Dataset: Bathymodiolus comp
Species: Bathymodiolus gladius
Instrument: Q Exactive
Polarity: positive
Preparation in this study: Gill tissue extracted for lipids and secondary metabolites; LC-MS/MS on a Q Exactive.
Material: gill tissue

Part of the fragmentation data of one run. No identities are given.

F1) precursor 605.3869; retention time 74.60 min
over 60%: [605.388]
5 to 25%: [80.948 90.977 216.923]
up to 5%: [62.982 82.945 128.954 158.964 206.894 226.951 267.962 278.107 351.108]

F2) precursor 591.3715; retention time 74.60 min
over 60%: [591.371]
5 to 25%: [80.948 90.977]
up to 5%: [82.945 158.963 216.922 226.950 323.953 359.201 387.010 455.241 545.362]

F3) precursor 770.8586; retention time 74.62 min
over 60%: [226.951 482.754 496.770]
25 to 60%: [90.977 158.964 468.739]
5 to 25%: [80.948 184.073 216.923 454.722 480.757 481.758 483.753 495.774 497.767 498.750 512.764 516.760 542.777 558.806 564.780 572.821]

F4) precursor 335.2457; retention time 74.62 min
over 60%: [238.216 274.193]
25 to 60%: [219.875 303.141]
5 to 25%: [62.982 80.948 82.945 90.977 102.948 103.956 116.964 130.970 131.988 132.959 144.959 163.006 201.865 208.883 220.883 225.886 236.879 250.894 253.880 254.889 264.910 268.904 269.875 275.197 285.816 308.807 309.814 320.905 324.857 324.901 326.819]
up to 5%: [203.882]

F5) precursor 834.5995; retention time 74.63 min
over 60%: [146.982]
25 to 60%: [86.097 90.977 226.951 651.531]
5 to 25%: [80.948 158.964 216.923 629.549]
up to 5%: [81.070 95.086 218.920 650.515]

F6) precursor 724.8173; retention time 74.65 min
over 60%: [468.739 482.754]
25 to 60%: [90.977 158.964 226.952 454.724 504.779 544.791 562.694 576.710]
5 to 25%: [80.948 198.957 216.923 218.920 440.707 456.704 467.744 470.721 484.736 490.761 502.745 505.754 518.792 519.766 541.773 542.700 548.675 549.813 555.787 556.719 560.685 574.719 578.685 590.717 591.703 592.702]

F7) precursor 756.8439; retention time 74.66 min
over 60%: [90.977 184.073 688.484]
25 to 60%: [80.948 158.964 216.923 226.952]
5 to 25%: [82.945 146.982 218.920 290.867 427.214]
up to 5%: [59.050 348.354 423.054 609.151]

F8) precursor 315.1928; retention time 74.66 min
over 60%: [254.212]
25 to 60%: [254.248 269.267]
5 to 25%: [102.949 144.995 163.005 240.232 255.157 255.215 270.243 270.271 308.809]
up to 5%: [62.982 84.081 215.089 255.252 268.264]

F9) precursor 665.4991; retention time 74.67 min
over 60%: [148.013 558.486]
25 to 60%: [540.475]
5 to 25%: [80.948 90.977 130.003 158.964 198.956 216.923 226.952 541.478 548.677 559.488]
up to 5%: [67.086]

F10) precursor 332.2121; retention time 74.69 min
over 60%: [332.212]
25 to 60%: [270.270]
5 to 25%: [269.267]
up to 5%: [80.948 98.985 268.263 271.273 322.902]

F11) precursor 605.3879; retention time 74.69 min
over 60%: [605.387]
5 to 25%: [80.948 90.977 158.964 216.922]
up to 5%: [62.983 128.953 206.894 212.940 226.951 280.941 488.398]

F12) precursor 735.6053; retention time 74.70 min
over 60%: [735.598]
25 to 60%: [90.977 226.951]
5 to 25%: [80.948 158.964 164.008 187.109 216.923 218.919 595.467]
up to 5%: [61.065 62.982 81.070 82.945 120.966 141.021 153.996 167.978 184.073 198.957 216.751 237.099 275.061 543.498 573.483 635.390]

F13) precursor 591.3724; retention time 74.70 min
over 60%: [591.370]
5 to 25%: [80.948 90.977 158.964 216.922 226.952]
up to 5%: [62.983 71.086 82.946 133.085 152.046 161.205 173.869 199.005 218.919 395.889 405.874 545.361 555.365]

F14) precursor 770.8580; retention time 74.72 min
over 60%: [226.951 482.754 496.771]
25 to 60%: [90.977 158.964 184.073 468.738]
5 to 25%: [80.948 216.923 440.706 454.723 480.755 481.763 483.752 495.774 497.770 498.750 510.785 516.758 558.805 572.821]
up to 5%: [494.774 564.785 578.796]

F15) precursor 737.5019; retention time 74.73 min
over 60%: [737.498]
5 to 25%: [80.949 90.977 120.967 158.964 164.008 216.924 226.951]
up to 5%: [57.071 59.050 62.983 82.946 142.925 146.982 198.956 198.975 217.747 245.833 339.159 496.733 505.746 574.714 575.504 595.467 596.477]

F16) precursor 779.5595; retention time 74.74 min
over 60%: [749.547]
25 to 60%: [86.097 90.977 146.982 158.964 226.952 719.536]
5 to 25%: [57.071 80.948 120.967 164.008 216.923 218.920 271.094 595.468 596.473 597.484 733.513 748.540 750.546]
up to 5%: [82.945 95.086 705.513 718.516 720.541]

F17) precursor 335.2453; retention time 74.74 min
over 60%: [238.216 274.193]
25 to 60%: [303.141]
5 to 25%: [57.071 62.982 72.938 80.948 82.945 90.977 102.949 116.964 119.951 130.969 132.959 144.958 163.006 201.865 208.884 219.875 220.884 225.886 226.894 236.878 239.220 250.893 253.880 254.889 264.910 275.197 308.807 309.814 320.905 324.900]

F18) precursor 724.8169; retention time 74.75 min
over 60%: [90.977 468.738 482.754]
25 to 60%: [158.964 216.923 226.951 454.723 504.780 544.788 556.719 562.691 576.706 590.722]
5 to 25%: [80.948 198.957 218.920 440.707 456.702 467.742 483.756 484.736 490.761 502.745 505.750 519.768 526.707 542.702 546.662 548.678 549.815 555.784 560.693 561.693 578.686 592.703 622.716]

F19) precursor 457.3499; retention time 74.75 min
over 60%: [457.350]
5 to 25%: [90.977 129.052]
up to 5%: [59.050 62.982 80.949 82.945 107.967 158.964 203.882 208.884 219.876 220.884 226.893 234.899 240.912 247.908 250.895 254.889 254.926 264.910 265.918 268.905 275.939 280.940 294.925 294.957 308.809 308.937 308.972 312.970 322.951 357.149 372.849 382.756 398.754]

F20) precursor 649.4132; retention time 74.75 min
over 60%: [649.422]
25 to 60%: [90.977]
5 to 25%: [80.948 158.964 216.923 226.952]
up to 5%: [82.945 198.957 218.920 240.968 258.127 299.205 389.277 423.888 600.375 603.405 635.288]

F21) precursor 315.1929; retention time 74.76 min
over 60%: [254.212]
25 to 60%: [254.248 269.267]
5 to 25%: [62.982 90.977 102.949 116.964 144.995 163.006 240.233 255.215 270.243 308.808]
up to 5%: [197.920 215.090 218.191]

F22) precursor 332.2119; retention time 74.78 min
over 60%: [332.212]
25 to 60%: [270.270]
5 to 25%: [269.267]
up to 5%: [98.985 268.264 271.273]

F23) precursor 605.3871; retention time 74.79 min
over 60%: [605.387]
5 to 25%: [80.948 90.977 216.923]
up to 5%: [82.945 128.953 158.964 206.894 218.920 226.951 280.938 423.888]

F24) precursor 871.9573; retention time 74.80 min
over 60%: [90.977 226.951 495.889]
25 to 60%: [158.964 216.922 481.873 621.482]
5 to 25%: [80.948 86.097 146.982 167.980 218.920 391.803 423.832 437.847 439.827 469.839 483.853 493.892 494.891 496.888 665.986 688.477 735.469]
up to 5%: [62.982 160.854 198.957 692.695]

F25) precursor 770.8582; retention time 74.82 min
over 60%: [226.951 482.754 496.770]
25 to 60%: [90.977 158.964 184.073 468.738]
5 to 25%: [80.949 216.922 454.722 480.757 481.757 483.754 484.737 495.774 497.768 498.751 510.786 516.762 530.775 558.810 564.781 572.822 578.795]

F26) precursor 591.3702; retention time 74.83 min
over 60%: [591.371]
5 to 25%: [80.948 90.977 158.964 216.923 226.952]
up to 5%: [62.982 82.945 89.060 105.990 112.122 141.132 176.879 214.091 239.926 279.923 405.872 455.003 545.362]

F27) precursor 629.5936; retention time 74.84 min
over 60%: [90.977 240.232 268.263]
25 to 60%: [80.948 158.964 226.951 301.285 329.317]
5 to 25%: [82.945 216.923 269.266 301.141]
up to 5%: [218.920]

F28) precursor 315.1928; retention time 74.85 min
over 60%: [254.212]
25 to 60%: [254.248 269.267]
5 to 25%: [84.081 102.948 144.995 163.005 240.232 255.157 255.215 268.264 270.243 308.808]
up to 5%: [62.982 90.977 215.090 255.251 270.271]

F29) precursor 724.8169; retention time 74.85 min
over 60%: [468.739 482.754]
25 to 60%: [90.977 158.964 226.952 454.721 502.744 549.810 562.692 576.706 590.724]
5 to 25%: [67.100 80.949 198.957 216.923 440.705 456.703 467.739 481.760 483.753 484.733 490.766 504.778 505.753 518.798 519.765 526.705 542.701 544.788 548.677 555.784 556.717 560.685 574.721 578.684 592.696]

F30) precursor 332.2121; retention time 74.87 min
over 60%: [332.212]
25 to 60%: [270.270]
5 to 25%: [269.267]
up to 5%: [80.948 98.985 268.263 271.273 322.902]
